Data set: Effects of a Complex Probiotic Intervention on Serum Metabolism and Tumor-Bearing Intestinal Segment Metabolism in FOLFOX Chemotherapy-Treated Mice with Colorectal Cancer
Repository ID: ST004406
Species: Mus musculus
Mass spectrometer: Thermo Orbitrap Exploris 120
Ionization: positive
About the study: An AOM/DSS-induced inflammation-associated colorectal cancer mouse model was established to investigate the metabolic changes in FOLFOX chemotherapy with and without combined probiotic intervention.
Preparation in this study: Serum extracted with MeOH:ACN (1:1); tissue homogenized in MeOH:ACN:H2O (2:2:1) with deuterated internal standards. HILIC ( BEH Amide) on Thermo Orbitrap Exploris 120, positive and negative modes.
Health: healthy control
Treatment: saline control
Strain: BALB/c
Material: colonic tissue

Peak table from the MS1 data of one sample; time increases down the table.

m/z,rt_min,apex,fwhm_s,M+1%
241.103,2.57,3.8e5,3,-
247.202,2.59,8.3e5,3,-
222.183,2.59,7.6e5,3,-
423.287,2.60,8.1e5,7,27
365.207,2.60,4.2e5,3,-
208.204,2.60,2.1e5,3,-
296.218,2.61,4.8e5,4,-
236.124,2.62,1.9e5,3,-
104.101,2.63,3.2e6,5,-
104.114,2.63,2.2e6,5,-
243.183,2.63,1.5e6,5,13
397.271,2.63,6.2e5,7,-
394.114,2.63,6.2e5,3,-
205.044,2.63,5.7e5,7,-
378.137,2.63,3.1e5,3,-
411.049,2.63,2.4e5,3,-
293.078,2.63,2.0e5,4,-
248.043,2.63,1.9e5,5,-
223.084,2.64,7.4e5,6,-
236.074,2.64,5.2e5,5,-
221.018,2.64,4.2e5,7,-
307.122,2.64,2.8e5,4,-
232.103,2.64,2.4e5,3,-
384.395,2.64,2.0e5,7,-
570.457,2.64,2.0e5,15,-
665.306,2.65,3.5e5,2,-
237.090,2.65,2.3e5,3,-
277.101,2.65,2.0e5,5,-
104.133,2.66,9.0e5,5,-
328.152,2.66,8.0e5,3,-
303.145,2.66,2.5e5,3,-
102.128,2.66,2.4e5,22,-
282.105,2.66,1.8e5,3,-
179.005,2.68,1.1e6,3,-
168.025,2.68,6.3e5,9,-
107.967,2.68,3.5e5,9,-
247.111,2.69,2.9e5,3,-
265.077,2.69,2.1e5,5,-
506.278,2.69,2.1e5,3,-
276.181,2.70,2.6e6,3,16
239.103,2.70,1.6e6,3,-
148.114,2.70,1.4e6,11,6
104.081,2.70,4.6e5,11,-
322.055,2.70,4.3e5,5,-
663.290,2.70,3.5e5,3,-
104.131,2.70,2.9e5,11,-
230.139,2.71,1.9e6,3,-
176.139,2.71,4.1e5,6,-
166.055,2.71,3.7e5,9,-
147.117,2.71,3.2e5,15,-
158.067,2.71,3.0e5,9,-
151.058,2.71,2.8e5,6,-
283.021,2.71,2.1e5,3,-
272.982,2.71,1.9e5,3,-
182.075,2.71,1.9e5,5,-
285.982,2.71,1.8e5,3,-
123.941,2.71,1.8e5,7,-
189.134,2.72,3.3e6,5,7
219.136,2.72,2.3e6,4,-
232.049,2.72,2.1e6,4,18
104.053,2.72,1.6e6,5,-
254.031,2.72,1.1e6,5,21
85.028,2.72,9.3e5,2,-
321.238,2.72,7.6e5,3,-
337.056,2.72,7.4e5,3,-
248.026,2.72,7.0e5,4,-
321.079,2.72,7.0e5,3,-
470.130,2.72,4.8e5,3,-
194.022,2.72,4.3e5,4,-
343.060,2.72,4.1e5,3,-
229.032,2.72,3.9e5,4,-
359.037,2.72,3.8e5,3,-
362.086,2.72,3.5e5,4,-
270.059,2.72,3.5e5,4,-
257.005,2.72,3.4e5,3,-
102.055,2.72,2.8e5,5,-
235.023,2.72,2.7e5,4,-
314.009,2.72,2.7e5,3,-
141.005,2.72,2.6e5,10,-
268.113,2.72,2.3e5,3,-
213.054,2.72,2.3e5,3,-
265.999,2.72,2.2e5,3,-
261.039,2.72,2.0e5,3,-
291.070,2.72,2.0e5,6,-
281.030,2.72,1.9e5,7,-
240.120,2.73,2.8e6,3,-
159.065,2.73,1.2e6,3,-
158.012,2.73,1.2e6,9,-
85.030,2.73,8.0e5,3,-
184.003,2.73,7.6e5,9,-
247.177,2.73,5.5e5,5,-
300.129,2.73,5.2e5,3,-
139.058,2.73,4.5e5,4,-
270.006,2.73,4.5e5,4,-
298.116,2.73,3.2e5,3,-
307.044,2.73,3.2e5,5,-
206.078,2.73,3.1e5,8,-
286.107,2.73,2.9e5,3,-
263.061,2.73,2.8e5,5,-
144.102,2.73,2.4e5,3,-
199.101,2.73,2.4e5,7,-
222.055,2.73,2.1e5,9,-
142.976,2.73,2.1e5,7,-
348.026,2.73,1.9e5,4,-
185.021,2.73,1.9e5,7,-
260.160,2.74,3.1e6,3,12
142.035,2.74,2.0e6,9,15
175.108,2.74,1.4e6,3,-
200.997,2.74,7.3e5,19,-
173.071,2.74,5.8e5,5,-
150.077,2.74,2.9e5,4,-
158.972,2.74,2.9e5,7,-
161.071,2.74,2.7e5,8,-
247.004,2.74,2.6e5,6,-
125.025,2.74,2.6e5,7,-
352.010,2.74,2.1e5,4,-
332.052,2.74,2.1e5,5,-
299.031,2.74,1.9e5,7,-
223.042,2.74,1.8e5,5,-
120.102,2.75,3.2e6,2,-
124.024,2.75,2.2e6,7,4
199.001,2.75,1.8e6,19,-
189.123,2.75,1.3e6,3,-
199.999,2.75,9.4e5,10,-
200.023,2.75,8.6e5,7,-
98.975,2.75,5.3e5,8,-
210.089,2.75,4.6e5,5,-
104.992,2.75,3.0e5,7,-
190.097,2.75,2.9e5,7,-
154.134,2.75,2.4e5,8,-
157.975,2.75,2.3e5,8,-
183.055,2.75,2.2e5,3,-
156.102,2.75,2.2e5,8,-
292.059,2.75,2.1e5,5,-
117.048,2.75,2.0e5,9,-
262.980,2.75,1.8e5,6,-
256.094,2.77,2.0e6,6,12
127.098,2.77,1.7e6,9,-
74.096,2.77,1.2e6,17,-
89.035,2.77,1.2e6,11,-
184.045,2.77,7.3e5,7,-
238.095,2.77,3.7e5,5,-
136.061,2.77,3.3e5,12,-
145.108,2.77,3.1e5,7,-
331.234,2.77,2.2e5,10,-
157.083,2.77,2.1e5,16,-
138.041,2.77,1.9e5,11,-
144.982,2.77,1.9e5,13,-
168.090,2.78,3.0e6,4,-
146.165,2.78,2.7e6,13,7
139.050,2.78,2.6e6,3,-
215.139,2.78,2.4e6,3,-
175.119,2.78,2.1e6,17,-
202.118,2.78,1.7e6,7,7
72.081,2.78,1.3e6,7,-
230.044,2.78,1.2e6,11,-
99.092,2.78,1.0e6,14,-
142.134,2.78,7.8e5,13,-
89.107,2.78,6.8e5,13,-
117.102,2.78,5.4e5,7,-
122.081,2.78,4.9e5,8,-
405.159,2.78,4.3e5,3,-
525.101,2.78,4.0e5,3,-
125.107,2.78,3.5e5,14,-
159.168,2.78,3.2e5,14,-
116.082,2.78,2.9e5,6,-
103.123,2.78,2.8e5,5,-
156.149,2.78,2.8e5,17,-
412.171,2.78,2.8e5,3,-
130.050,2.78,2.5e5,5,-
89.071,2.78,2.3e5,9,-
145.133,2.78,2.2e5,5,-
350.218,2.79,2.3e6,3,17
395.024,2.79,1.5e6,5,-
286.176,2.79,1.0e6,3,-
184.073,2.79,8.5e5,6,-
582.546,2.79,6.8e5,5,41
246.133,2.79,6.7e5,3,-
297.121,2.79,6.7e5,4,-
520.039,2.79,5.4e5,5,-
157.097,2.79,5.3e5,5,-
700.573,2.79,4.9e5,5,44
638.064,2.79,3.7e5,5,-
207.028,2.79,3.5e5,11,-
112.050,2.79,3.4e5,10,-
763.079,2.79,3.4e5,5,-
1023.102,2.79,3.1e5,5,-
395.526,2.79,3.1e5,5,-
708.560,2.79,2.8e5,4,-
312.191,2.79,2.6e5,4,-
90.091,2.79,2.4e5,22,-
770.069,2.79,2.2e5,4,-
111.055,2.79,2.2e5,13,-
832.577,2.79,2.2e5,4,-
771.067,2.79,2.1e5,3,-
296.135,2.79,2.0e5,5,-
518.092,2.80,3.2e6,3,12
143.048,2.80,3.0e6,4,-
1018.150,2.80,2.2e6,3,43
768.121,2.80,1.7e6,3,60
